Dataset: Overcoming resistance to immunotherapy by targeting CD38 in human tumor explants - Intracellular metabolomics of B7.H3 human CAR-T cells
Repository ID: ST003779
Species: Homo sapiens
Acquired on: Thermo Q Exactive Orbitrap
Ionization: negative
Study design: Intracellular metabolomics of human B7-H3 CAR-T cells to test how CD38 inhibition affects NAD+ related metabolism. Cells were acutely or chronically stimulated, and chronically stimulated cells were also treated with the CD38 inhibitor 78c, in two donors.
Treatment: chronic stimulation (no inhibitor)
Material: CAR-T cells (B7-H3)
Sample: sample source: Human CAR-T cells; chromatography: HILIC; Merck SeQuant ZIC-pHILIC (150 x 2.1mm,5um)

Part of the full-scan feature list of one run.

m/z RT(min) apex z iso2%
243.051 3.71 1.3e6 - -
225.051 3.71 8.6e5 - -
315.046 3.73 4.7e5 1 -
154.014 3.75 1.8e6 - -
247.045 3.75 4.4e5 - -
251.913 3.75 2.9e5 - -
420.991 3.75 2.2e5 - -
393.023 3.75 1.9e5 - -
129.014 3.75 1.8e5 - -
350.052 3.75 1.7e5 - -
124.004 3.79 4.8e5 - -
359.043 3.79 3.9e5 - -
227.067 3.81 1.4e6 - -
73.029 3.81 1.0e6 - -
267.031 3.81 2.0e5 - -
194.049 3.83 7.8e5 - -
87.009 3.83 5.6e5 - -
83.014 3.83 3.2e5 - -
133.992 3.83 2.3e5 - -
115.003 3.85 7.2e5 - -
124.004 3.85 4.8e5 - -
341.015 3.85 1.8e5 - -
228.051 3.86 1.1e6 1 -
336.083 3.86 3.6e5 - -
213.051 3.88 5.6e5 - -
200.020 3.88 1.8e5 - -
185.009 3.92 8.8e5 1 -
153.030 3.92 6.8e5 - -
224.020 3.92 6.4e5 - -
163.062 3.94 1.6e6 - -
121.052 3.94 1.6e6 - -
148.051 3.94 1.6e6 - -
134.036 3.94 1.5e6 - -
171.067 3.94 1.4e6 - -
118.041 3.94 1.3e6 - -
122.036 3.94 1.3e6 - -
133.052 3.94 1.2e6 - -
157.052 3.94 1.2e6 - -
175.062 3.94 1.1e6 - -
136.051 3.94 1.0e6 - -
